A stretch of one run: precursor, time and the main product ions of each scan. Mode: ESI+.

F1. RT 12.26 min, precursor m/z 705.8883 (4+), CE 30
Major (> 20 %):
385.0922; 302.5806; 302.0789; 237.0760; 206.0576
Minor (≤ 20 %):
577.1339; 429.1182; 281.1019; 221.1388; 206.5593

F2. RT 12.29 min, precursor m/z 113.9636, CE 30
Major (> 20 %):
85.2263; 75.9028; 70.2295; 70.1267; 58.7750; 53.7109

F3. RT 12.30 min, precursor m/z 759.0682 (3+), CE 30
Major (> 20 %):
621.1600; 429.1181; 385.0918; 302.5803; 302.0786; 237.0758; 206.0575; 193.0495; 177.1120
Minor (≤ 20 %):
577.1337

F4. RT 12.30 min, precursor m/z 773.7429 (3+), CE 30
Major (> 20 %):
621.1602; 577.1337; 385.0919; 302.5803; 302.0787; 237.0759; 206.0574; 193.0495; 184.0441; 177.1121

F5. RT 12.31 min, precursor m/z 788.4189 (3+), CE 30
Major (> 20 %):
621.1602; 429.1182; 385.0915; 302.5802; 302.0786; 237.0758; 206.0575; 193.0495; 184.0444; 177.1121

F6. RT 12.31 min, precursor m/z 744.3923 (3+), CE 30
Major (> 20 %):
621.1605; 577.1344; 385.0917; 302.5803; 302.0786; 237.0758; 206.0575; 193.0495; 177.1121
Minor (≤ 20 %):
184.0442

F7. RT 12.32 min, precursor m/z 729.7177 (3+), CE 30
Major (> 20 %):
385.0922; 302.5806; 302.0789; 237.0760; 206.0576; 193.0496; 177.1122
Minor (≤ 20 %):
621.1605; 429.1181; 184.0443

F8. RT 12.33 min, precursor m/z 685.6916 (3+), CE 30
Major (> 20 %):
385.0918; 302.5804; 302.0787; 237.0759; 206.0576; 193.0495; 177.1122; 149.0234
Minor (≤ 20 %):
429.1183; 184.0442

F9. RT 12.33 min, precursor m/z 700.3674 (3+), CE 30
Major (> 20 %):
665.1866; 429.1184; 385.0918; 302.5804; 302.0787; 237.0758; 206.0575; 193.0495; 177.1121; 149.0234

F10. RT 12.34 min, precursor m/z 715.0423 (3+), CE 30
Major (> 20 %):
385.0916; 302.5803; 302.0787; 237.0759; 206.0575; 193.0495; 184.0442; 177.1121; 149.0233
Minor (≤ 20 %):
206.5592

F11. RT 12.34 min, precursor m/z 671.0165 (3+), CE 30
Major (> 20 %):
385.0918; 302.5805; 302.0786; 206.0574; 193.0495; 177.1120; 149.0234
Minor (≤ 20 %):
577.1346; 237.0759; 184.0442

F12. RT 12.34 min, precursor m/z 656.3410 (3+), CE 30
Major (> 20 %):
302.5804; 302.0787; 206.0575; 193.0495; 177.1121; 149.0234
Minor (≤ 20 %):
429.1182; 385.0918; 237.0759; 184.0443

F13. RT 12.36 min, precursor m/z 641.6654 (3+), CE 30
Major (> 20 %):
302.5807; 302.0789; 206.0576; 193.0497; 177.1122; 149.0235; 133.0859
Minor (≤ 20 %):
385.0921; 237.0760; 184.0442

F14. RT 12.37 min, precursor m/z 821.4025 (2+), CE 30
Major (> 20 %):
621.1608; 577.1342; 385.0921; 302.0789; 237.0760; 206.0577; 193.0497; 177.1123; 149.0235; 133.0860

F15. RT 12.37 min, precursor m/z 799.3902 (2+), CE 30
Major (> 20 %):
621.1608; 577.1345; 385.0922; 302.0789; 237.0761; 206.0577; 193.0497; 177.1123; 149.0235; 133.0860

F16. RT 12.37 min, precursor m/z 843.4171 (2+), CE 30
Major (> 20 %):
621.1611; 577.1346; 302.5807; 302.0788; 237.0760; 206.0576; 193.0496; 177.1122; 149.0235; 133.0859

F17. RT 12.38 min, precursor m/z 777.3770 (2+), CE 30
Major (> 20 %):
621.1603; 577.1339; 302.0786; 237.0758; 206.0575; 193.0495; 177.1121; 149.0234; 133.0858; 110.0362

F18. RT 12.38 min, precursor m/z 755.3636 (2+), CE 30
Major (> 20 %):
621.1602; 577.1342; 385.0916; 302.0786; 237.0758; 206.0575; 193.0495; 149.0234; 133.0858; 110.0362

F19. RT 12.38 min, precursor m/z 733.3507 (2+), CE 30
Major (> 20 %):
621.1599; 577.1341; 385.0917; 302.0786; 237.0757; 206.0574; 193.0495; 149.0234; 133.0858; 110.0362

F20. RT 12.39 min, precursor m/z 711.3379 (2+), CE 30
Major (> 20 %):
621.1597; 385.0917; 302.0785; 237.0757; 206.0574; 193.0495; 177.1120; 149.0233; 133.0858; 110.0362

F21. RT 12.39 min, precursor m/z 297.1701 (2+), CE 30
Major (> 20 %):
234.6284; 180.1018; 166.0863; 154.0757; 131.0729; 126.0913
Minor (≤ 20 %):
343.1653; 303.1705; 125.0836; 124.0757

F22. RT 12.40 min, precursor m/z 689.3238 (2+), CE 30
Major (> 20 %):
385.0919; 302.5805; 302.0788; 237.0760; 206.0576; 193.0496; 149.0235; 133.0859; 110.0363
Minor (≤ 20 %):
177.1121

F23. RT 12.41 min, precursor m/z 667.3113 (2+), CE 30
Major (> 20 %):
302.5803; 302.0786; 237.0756; 206.0574; 193.0494; 149.0234; 133.0858; 110.0361
Minor (≤ 20 %):
385.0916; 177.1120

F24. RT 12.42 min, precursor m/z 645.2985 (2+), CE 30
Major (> 20 %):
302.5801; 302.0786; 206.0574; 193.0494; 149.0233; 133.0858; 89.0597
Minor (≤ 20 %):
385.0915; 237.0758; 110.0362

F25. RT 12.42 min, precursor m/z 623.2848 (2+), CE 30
Major (> 20 %):
302.5802; 302.0786; 206.0575; 193.0495; 149.0234; 133.0858; 89.0597
Minor (≤ 20 %):
517.7146; 237.0758; 110.0362

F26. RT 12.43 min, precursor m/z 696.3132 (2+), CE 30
Major (> 20 %):
302.5802; 302.0786; 237.0757; 206.0575; 193.0495; 177.1120; 149.0234; 133.0858; 110.0362; 103.0389

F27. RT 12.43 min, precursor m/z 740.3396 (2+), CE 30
Major (> 20 %):
385.0915; 302.0786; 237.0757; 206.0575; 193.0495; 184.0442; 177.1120; 149.0234; 133.0858; 110.0362

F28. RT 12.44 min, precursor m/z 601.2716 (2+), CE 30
Major (> 20 %):
302.5805; 302.0787; 206.0576; 193.0496; 133.0859; 89.0598
Minor (≤ 20 %):
495.7014; 465.1758; 280.0659; 149.0235

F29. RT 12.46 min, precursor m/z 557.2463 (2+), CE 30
Major (> 20 %):
302.5805; 302.0786; 206.0575; 89.0597
Minor (≤ 20 %):
443.1611; 280.0658; 193.0494; 149.0234; 133.0858; 117.0909

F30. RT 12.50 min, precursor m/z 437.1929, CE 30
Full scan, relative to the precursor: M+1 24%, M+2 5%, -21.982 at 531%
Major (> 20 %):
437.1934
Minor (≤ 20 %):
303.1203

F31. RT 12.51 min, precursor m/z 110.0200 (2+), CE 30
Major (> 20 %):
161.0100; 141.4771; 105.8264; 97.4263; 69.5812; 63.0564; 52.3111

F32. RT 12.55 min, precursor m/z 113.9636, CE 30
Major (> 20 %):
107.9818; 70.2284; 59.1470; 51.2060

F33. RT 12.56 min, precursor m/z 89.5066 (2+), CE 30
Major (> 20 %):
131.9742; 113.9637; 98.5120; 87.0042; 72.9376
Minor (≤ 20 %):
154.9904; 115.9640; 108.9583; 96.0093; 77.9990

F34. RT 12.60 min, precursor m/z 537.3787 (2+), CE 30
Major (> 20 %):
766.5150; 175.1328; 133.0858; 117.0909; 89.0597
Minor (≤ 20 %):
882.6041; 824.5560; 708.4758; 177.1124; 87.0442

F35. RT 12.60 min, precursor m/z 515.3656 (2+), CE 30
Major (> 20 %):
175.1329; 133.0859; 117.0910; 89.0597
Minor (≤ 20 %):
838.5748; 780.5341; 722.4924; 664.4440; 101.0597; 87.0440

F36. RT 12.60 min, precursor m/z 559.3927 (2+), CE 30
Major (> 20 %):
810.5406; 175.1328; 133.0858; 117.0909; 101.0597; 89.0597; 87.0442
Minor (≤ 20 %):
868.5822; 193.0498; 110.0361

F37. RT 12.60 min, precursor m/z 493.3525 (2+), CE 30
Major (> 20 %):
736.5060; 175.1329; 133.0859; 117.0909; 89.0597
Minor (≤ 20 %):
794.5503; 678.4627; 620.4250; 177.1114; 87.0441

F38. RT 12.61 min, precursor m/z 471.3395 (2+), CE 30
Major (> 20 %):
175.1328; 133.0857; 117.0909; 89.0597
Minor (≤ 20 %):
750.5209; 692.4816; 634.4350; 299.2581; 233.1746; 87.0441

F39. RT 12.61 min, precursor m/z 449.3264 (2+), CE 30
Major (> 20 %):
648.4543; 175.1331; 117.0911; 89.0599
Minor (≤ 20 %):
706.4977; 590.4135; 283.1755; 233.1752; 133.0858; 68.1966

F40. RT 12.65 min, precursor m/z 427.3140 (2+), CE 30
Major (> 20 %):
604.4291; 175.1329; 133.0856; 117.0910; 89.0596; 87.0441
Minor (≤ 20 %):
662.4642; 356.2687; 233.1744; 60.0530

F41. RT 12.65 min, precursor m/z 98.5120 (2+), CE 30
Major (> 20 %):
113.9636; 81.0701; 79.0545; 72.9376; 57.9355; 56.9428
Minor (≤ 20 %):
131.9740; 97.0097; 90.9475; 87.0041

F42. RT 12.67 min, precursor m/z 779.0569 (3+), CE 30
Major (> 20 %):
398.6017; 398.0998; 385.0916; 302.0785; 281.1018; 237.0759; 206.0575; 193.0495; 184.0441; 177.1121

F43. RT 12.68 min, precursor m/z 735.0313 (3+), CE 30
Major (> 20 %):
398.6021; 398.0999; 385.0927; 302.0790; 237.0760; 206.0577; 193.0497; 184.0731; 184.0445; 177.1123

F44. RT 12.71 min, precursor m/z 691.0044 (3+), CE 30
Major (> 20 %):
398.6022; 398.0999; 385.0919; 302.0789; 237.0758; 206.0577; 193.0495; 184.0443; 177.1123; 149.0235

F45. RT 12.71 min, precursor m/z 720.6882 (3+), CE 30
Major (> 20 %):
398.6013; 398.1002; 385.0919; 302.0788; 237.0759; 206.0576; 193.0496; 184.0444; 177.1124; 149.0235

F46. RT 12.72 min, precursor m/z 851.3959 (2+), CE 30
Major (> 20 %):
437.1935
Minor (≤ 20 %):
438.1968

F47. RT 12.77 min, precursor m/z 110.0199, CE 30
Major (> 20 %):
98.8925; 97.4267; 68.6928; 66.3188; 52.7714

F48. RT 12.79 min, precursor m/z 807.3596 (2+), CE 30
Major (> 20 %):
398.6020; 398.0995; 385.0913; 302.0785; 237.0757; 206.0575; 193.0495; 184.0442; 149.0234; 133.0859

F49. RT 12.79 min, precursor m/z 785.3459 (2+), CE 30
Major (> 20 %):
398.6013; 398.0997; 302.0786; 237.0759; 206.0574; 193.0495; 184.0730; 184.0445; 149.0234; 133.0859

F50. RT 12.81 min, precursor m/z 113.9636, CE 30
Major (> 20 %):
97.4262; 79.8075; 75.3695; 68.9949; 68.7244; 68.0427; 59.6380; 59.3714

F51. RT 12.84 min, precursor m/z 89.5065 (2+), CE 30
Major (> 20 %):
131.9742; 113.9637; 98.5121; 87.0042; 72.9376
Minor (≤ 20 %):
154.9902; 115.9641; 108.9584; 96.0093; 74.9980

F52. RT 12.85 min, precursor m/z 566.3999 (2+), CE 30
Major (> 20 %):
824.5580; 175.1330; 133.0859; 117.0910; 101.0599; 89.0598; 87.0442
Minor (≤ 20 %):
882.5978; 766.5145; 177.1120

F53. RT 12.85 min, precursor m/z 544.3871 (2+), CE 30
Major (> 20 %):
175.1328; 133.0859; 117.0909; 102.0628; 101.0596; 89.0597
Minor (≤ 20 %):
838.5729; 780.5324; 437.1934; 87.0441

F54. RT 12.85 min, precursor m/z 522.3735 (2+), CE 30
Major (> 20 %):
794.5482; 175.1327; 133.0858; 117.0909; 89.0597
Minor (≤ 20 %):
852.5871; 736.5030; 678.4658; 233.1747; 87.0441

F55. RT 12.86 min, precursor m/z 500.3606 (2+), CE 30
Major (> 20 %):
750.5204; 175.1328; 117.0910; 89.0598
Minor (≤ 20 %):
808.5646; 692.4791; 133.0858; 128.0176; 101.0597; 87.0442

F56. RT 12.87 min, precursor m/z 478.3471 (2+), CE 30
Major (> 20 %):
175.1330; 117.0910; 89.0599
Minor (≤ 20 %):
764.5385; 706.4924; 648.4559; 233.1748; 133.0859; 115.0753; 87.0443

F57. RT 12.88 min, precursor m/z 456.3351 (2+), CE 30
Major (> 20 %):
175.1329; 117.0910; 101.0597
Minor (≤ 20 %):
720.5096; 662.4683; 233.1751; 133.0859; 102.0631; 89.0598; 87.0442

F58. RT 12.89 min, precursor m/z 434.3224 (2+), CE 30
Major (> 20 %):
175.1327; 119.0856; 117.0909
Minor (≤ 20 %):
676.4850; 618.4438; 233.1739; 165.0913; 133.0858; 120.0889; 89.0596

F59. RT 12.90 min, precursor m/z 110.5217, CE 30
Major (> 20 %):
101.7381; 97.4236; 87.2546; 68.9464; 56.3355; 52.3242

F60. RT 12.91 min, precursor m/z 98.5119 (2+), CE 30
Major (> 20 %):
113.9638; 90.9476; 87.0042; 81.0701; 72.9376; 57.9354; 56.9429
Minor (≤ 20 %):
131.9746; 115.9641; 79.0545

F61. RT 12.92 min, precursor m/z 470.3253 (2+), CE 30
Major (> 20 %):
470.3260; 85.0285
Minor (≤ 20 %):
131.0854; 105.0697; 95.0855; 93.0698; 91.0541; 81.0701; 79.0545; 67.0547

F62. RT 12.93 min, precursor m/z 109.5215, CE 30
Major (> 20 %):
97.4243
Minor (≤ 20 %):
95.8397; 93.4682; 93.4079; 93.4007; 92.3225; 63.5654; 58.1575

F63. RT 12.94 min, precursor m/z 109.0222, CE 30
Major (> 20 %):
97.4258; 67.2196
Minor (≤ 20 %):
80.2973

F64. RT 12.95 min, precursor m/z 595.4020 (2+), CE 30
Major (> 20 %):
101.0597; 89.0598
Minor (≤ 20 %):
237.0762; 193.0495; 177.1120; 175.1325; 133.0859; 117.0909; 110.0362; 87.0441

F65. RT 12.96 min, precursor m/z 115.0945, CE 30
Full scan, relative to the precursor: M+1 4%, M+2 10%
Major (> 20 %):
97.4237; 68.2123
Minor (≤ 20 %):
112.7010; 100.7032; 97.4295; 89.0494

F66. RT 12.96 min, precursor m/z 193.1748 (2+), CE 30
Major (> 20 %):
170.1721; 84.0809; 57.0705
Minor (≤ 20 %):
190.6854; 179.1774; 170.6738; 154.1228; 86.0966; 85.0843; 71.0860

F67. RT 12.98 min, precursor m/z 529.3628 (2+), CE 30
Major (> 20 %):
101.0597
Minor (≤ 20 %):
824.5598; 766.5156; 708.4713; 177.1124; 175.1330; 133.0859; 117.0910; 102.0630; 89.0598

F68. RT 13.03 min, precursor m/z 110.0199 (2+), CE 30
Major (> 20 %):
166.8018; 150.3384; 111.6299; 97.4270; 97.4215; 96.9839; 68.3831; 63.6091
Minor (≤ 20 %):
115.6885

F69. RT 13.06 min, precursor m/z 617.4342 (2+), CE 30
Major (> 20 %):
175.1329; 133.0859; 117.0910; 101.0597; 89.0598
Minor (≤ 20 %):
926.6243; 868.5815; 251.0911; 193.0494; 87.0441

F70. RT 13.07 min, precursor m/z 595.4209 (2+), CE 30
Major (> 20 %):
175.1329; 133.0858; 117.0910; 89.0598; 87.0442
Minor (≤ 20 %):
940.6412; 882.6002; 824.5576; 115.0755; 101.0596

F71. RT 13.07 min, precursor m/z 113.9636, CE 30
Major (> 20 %):
100.5121; 70.2302; 60.7016; 58.6894; 55.1781

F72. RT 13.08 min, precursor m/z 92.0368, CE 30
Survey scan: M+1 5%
Major (> 20 %):
89.0020; 59.9309; 52.0188
Minor (≤ 20 %):
70.6373; 60.3221; 59.5692; 57.5593

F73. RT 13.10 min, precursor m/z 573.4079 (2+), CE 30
Major (> 20 %):
838.5736; 175.1329; 133.0859; 117.0910; 89.0598; 87.0442
Minor (≤ 20 %):
896.6182; 165.0910; 115.0754; 101.0596

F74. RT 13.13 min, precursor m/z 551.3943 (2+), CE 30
Major (> 20 %):
175.1330; 133.0859; 117.0910; 89.0598; 87.0441
Minor (≤ 20 %):
852.5881; 794.5486; 736.5057; 233.1752; 101.0597

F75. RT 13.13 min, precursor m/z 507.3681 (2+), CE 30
Major (> 20 %):
764.5367; 175.1329; 117.0910
Minor (≤ 20 %):
822.5797; 706.4951; 648.4537; 233.1749; 133.0858; 89.0599; 87.0442

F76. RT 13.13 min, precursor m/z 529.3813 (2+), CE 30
Major (> 20 %):
808.5632; 750.5205; 175.1329; 133.0859; 117.0910; 89.0598; 87.0441
Minor (≤ 20 %):
692.4804; 256.2637; 233.1747

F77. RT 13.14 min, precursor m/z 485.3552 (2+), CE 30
Major (> 20 %):
175.1329; 117.0910; 87.0442
Minor (≤ 20 %):
778.5478; 720.5114; 662.4662; 313.2744; 233.1747; 133.0859; 89.0598

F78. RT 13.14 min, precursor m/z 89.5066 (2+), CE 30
Major (> 20 %):
131.9742; 113.9637; 98.5120; 87.0041; 72.9376
Minor (≤ 20 %):
154.9901; 115.9640; 108.9583; 96.0092; 86.5055

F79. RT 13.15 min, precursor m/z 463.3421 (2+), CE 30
Major (> 20 %):
175.1328; 117.0910
Minor (≤ 20 %):
734.5244; 676.4848; 618.4398; 233.1756; 195.1228; 115.0752; 89.0597; 87.0442

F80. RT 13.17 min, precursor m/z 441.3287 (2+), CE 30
Major (> 20 %):
175.1329; 117.0910
Minor (≤ 20 %):
632.4571; 233.1748; 165.0908; 133.0859; 115.0755; 89.0598; 87.0442; 67.8123

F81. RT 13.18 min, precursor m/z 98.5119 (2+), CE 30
Major (> 20 %):
116.9718; 113.9639; 90.9478; 87.0041; 81.0701; 72.9376; 57.9353; 56.9429
Minor (≤ 20 %):
131.9741; 79.0546

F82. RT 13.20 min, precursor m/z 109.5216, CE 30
Major (> 20 %):
99.8376; 71.1342

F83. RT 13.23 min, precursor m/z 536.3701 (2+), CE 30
Major (> 20 %):
101.0597
Minor (≤ 20 %):
780.5268; 722.4861; 299.0629; 175.1331; 142.0265; 133.0859; 117.0909; 89.0598; 87.0442

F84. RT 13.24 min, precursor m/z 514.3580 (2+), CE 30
Major (> 20 %):
101.0597
Minor (≤ 20 %):
794.5487; 736.5051; 678.4601; 175.1325; 151.0755; 133.0857; 117.0910; 102.0628; 89.0598

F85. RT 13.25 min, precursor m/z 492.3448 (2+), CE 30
Major (> 20 %):
101.0597
Minor (≤ 20 %):
750.5267; 692.4777; 634.4366; 233.1746; 175.1331; 133.0859; 117.0910; 102.0630; 89.0599

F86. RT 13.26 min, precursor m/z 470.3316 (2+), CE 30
Major (> 20 %):
101.0596
Minor (≤ 20 %):
706.4929; 648.4512; 590.4152; 175.1331; 133.0855; 117.0909; 102.0629; 89.0597

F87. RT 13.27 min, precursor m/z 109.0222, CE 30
Major (> 20 %):
97.4222; 67.8159; 67.8121
Minor (≤ 20 %):
74.1506; 65.6942; 58.6859

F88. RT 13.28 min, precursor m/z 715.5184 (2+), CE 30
Major (> 20 %):
233.1749; 193.0493; 175.1328; 133.0858; 117.0909; 115.0753; 110.0361; 101.0597
Minor (≤ 20 %):
206.0577; 149.0233

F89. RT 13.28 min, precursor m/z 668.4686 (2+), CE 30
Major (> 20 %):
193.0499; 175.1330; 133.0860; 117.0910; 110.0363; 101.0597
Minor (≤ 20 %):
206.0574; 177.1121; 149.0233; 115.0754

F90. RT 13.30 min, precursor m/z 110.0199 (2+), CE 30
Major (> 20 %):
198.1803; 148.5022; 97.4283; 97.4219; 81.2345; 67.0938; 53.8445

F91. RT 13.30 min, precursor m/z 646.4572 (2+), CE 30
Major (> 20 %):
646.4626; 175.1329; 133.0859; 117.0910; 110.0363
Minor (≤ 20 %):
233.1749; 193.0496; 177.1122; 115.0754; 101.0597

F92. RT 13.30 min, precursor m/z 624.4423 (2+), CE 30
Major (> 20 %):
175.1329; 133.0858; 117.0910; 101.0596; 89.0598; 87.0442
Minor (≤ 20 %):
940.6381; 882.6003; 233.1748; 110.0362

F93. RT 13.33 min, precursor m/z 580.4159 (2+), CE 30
Major (> 20 %):
852.5892; 175.1329; 133.0859; 117.0910; 101.0596; 89.0598; 87.0442
Minor (≤ 20 %):
910.6269; 794.5479; 233.1748

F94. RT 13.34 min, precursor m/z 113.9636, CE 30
Major (> 20 %):
77.7832; 77.6807; 74.1050; 69.9017; 65.5305; 57.1716; 52.2749

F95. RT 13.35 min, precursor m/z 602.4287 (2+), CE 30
Major (> 20 %):
896.6149; 175.1331; 133.0858; 117.0910; 89.0598; 87.0442
Minor (≤ 20 %):
838.5731; 233.1754; 115.0754; 101.0597

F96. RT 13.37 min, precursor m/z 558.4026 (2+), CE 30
Major (> 20 %):
808.5630; 175.1330; 117.0910; 89.0598; 87.0442
Minor (≤ 20 %):
866.6073; 750.5197; 233.1752; 133.0859; 115.0755

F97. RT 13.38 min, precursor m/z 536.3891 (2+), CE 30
Major (> 20 %):
822.5778; 175.1330; 117.0910; 89.0598; 87.0442
Minor (≤ 20 %):
880.6181; 764.5383; 706.4966; 233.1748; 133.0859

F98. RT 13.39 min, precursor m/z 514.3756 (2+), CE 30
Major (> 20 %):
175.1329; 117.0909; 89.0598; 87.0442
Minor (≤ 20 %):
778.5519; 720.5115; 662.4688; 233.1746; 133.0858; 115.0752

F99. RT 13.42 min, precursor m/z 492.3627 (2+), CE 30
Major (> 20 %):
175.1328; 117.0909; 89.0597; 87.0441
Minor (≤ 20 %):
792.5711; 734.5253; 676.4847; 233.1748; 133.0857; 115.0752

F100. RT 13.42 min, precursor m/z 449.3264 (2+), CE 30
Major (> 20 %):
362.2221; 133.0858; 89.0597; 85.1013; 71.0860
Minor (≤ 20 %):
370.7355; 362.7238; 177.1120; 87.0441; 73.0288

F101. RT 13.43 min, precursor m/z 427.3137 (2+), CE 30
Major (> 20 %):
340.2094; 133.0859; 89.0598; 85.1013; 71.0860
Minor (≤ 20 %):
696.4376; 348.7226; 340.7114; 177.1122; 80.0548

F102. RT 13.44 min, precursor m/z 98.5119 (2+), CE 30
Major (> 20 %):
113.9637; 90.9475; 81.0701; 79.0546; 72.9375; 57.9355; 56.9428
Minor (≤ 20 %):
116.9720; 70.4959; 55.0549

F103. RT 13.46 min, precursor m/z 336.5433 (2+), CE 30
Major (> 20 %):
323.5368; 294.0175; 272.5053; 272.0037; 197.9962; 176.0013; 175.9833
Minor (≤ 20 %):
250.0098; 184.9885; 67.7838

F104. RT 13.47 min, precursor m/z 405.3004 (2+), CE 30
Major (> 20 %):
318.1964; 133.0858; 89.0598; 85.1014; 71.0860; 57.0705
Minor (≤ 20 %):
652.4106; 318.6973; 177.1119; 68.0352

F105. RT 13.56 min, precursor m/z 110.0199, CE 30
Major (> 20 %):
73.4906; 72.9903; 69.9747

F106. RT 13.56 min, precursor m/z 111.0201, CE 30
Major (> 20 %):
97.4277; 97.4215; 67.9324
Minor (≤ 20 %):
60.3175

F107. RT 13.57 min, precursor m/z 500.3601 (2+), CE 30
Major (> 20 %):
177.1122; 133.0859; 117.0910; 101.0597; 89.0598; 87.0441; 85.1014; 71.0860
Minor (≤ 20 %):
421.7691; 73.0289

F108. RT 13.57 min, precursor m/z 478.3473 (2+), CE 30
Major (> 20 %):
177.1121; 133.0858; 89.0597; 87.0441; 85.1013; 73.0288; 71.0860
Minor (≤ 20 %):
391.2437; 221.1385; 80.0548

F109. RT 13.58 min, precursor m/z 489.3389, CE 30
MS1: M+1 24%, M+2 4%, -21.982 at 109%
Major (> 20 %):
489.3395
Minor (≤ 20 %):
489.4879; 489.4570; 489.2214; 489.1923

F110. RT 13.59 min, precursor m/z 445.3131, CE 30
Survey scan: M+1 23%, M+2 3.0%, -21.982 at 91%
Major (> 20 %):
445.3134
Minor (≤ 20 %):
445.4425; 445.2123; 445.1845

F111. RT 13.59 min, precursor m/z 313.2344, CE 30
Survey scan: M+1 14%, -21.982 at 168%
Major (> 20 %):
313.2347
Minor (≤ 20 %):
313.3109; 313.1743; 313.1595

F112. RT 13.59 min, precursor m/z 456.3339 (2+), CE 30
Major (> 20 %):
369.2302; 221.1383; 177.1120; 133.0857; 89.0597; 87.0441; 85.1013; 71.0859
Minor (≤ 20 %):
243.1515; 73.0288

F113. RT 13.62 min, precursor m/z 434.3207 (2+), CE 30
Major (> 20 %):
347.2171; 221.1385; 177.1121; 133.0858; 89.0597; 87.0442; 85.1013; 80.0547; 73.0289; 71.0860

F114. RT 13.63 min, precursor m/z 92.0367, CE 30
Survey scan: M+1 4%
Major (> 20 %):
89.0020; 68.2320; 68.2281; 59.9308; 52.0188
Minor (≤ 20 %):
58.7636

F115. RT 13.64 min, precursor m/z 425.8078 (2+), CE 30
Major (> 20 %):
165.0909; 133.0858; 89.0597; 85.1013; 71.0860
Minor (≤ 20 %):
221.1383; 177.1120; 95.0854; 87.0441; 81.0701

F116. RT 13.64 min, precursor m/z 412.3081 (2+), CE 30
Major (> 20 %):
325.2039; 243.1513; 177.1119; 133.0857; 89.0597; 87.0441; 85.1013; 71.0860
Minor (≤ 20 %):
199.1251; 102.0674

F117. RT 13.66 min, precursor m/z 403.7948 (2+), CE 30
Major (> 20 %):
325.2038; 243.1516; 221.1385; 199.1254; 177.1122; 133.0858; 89.0597; 85.1013; 71.0860; 57.0705

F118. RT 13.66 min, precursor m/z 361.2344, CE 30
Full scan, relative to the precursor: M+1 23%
Major (> 20 %):
361.2345
Minor (≤ 20 %):
249.1092

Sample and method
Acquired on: Thermo Scientific Q Exactive Plus
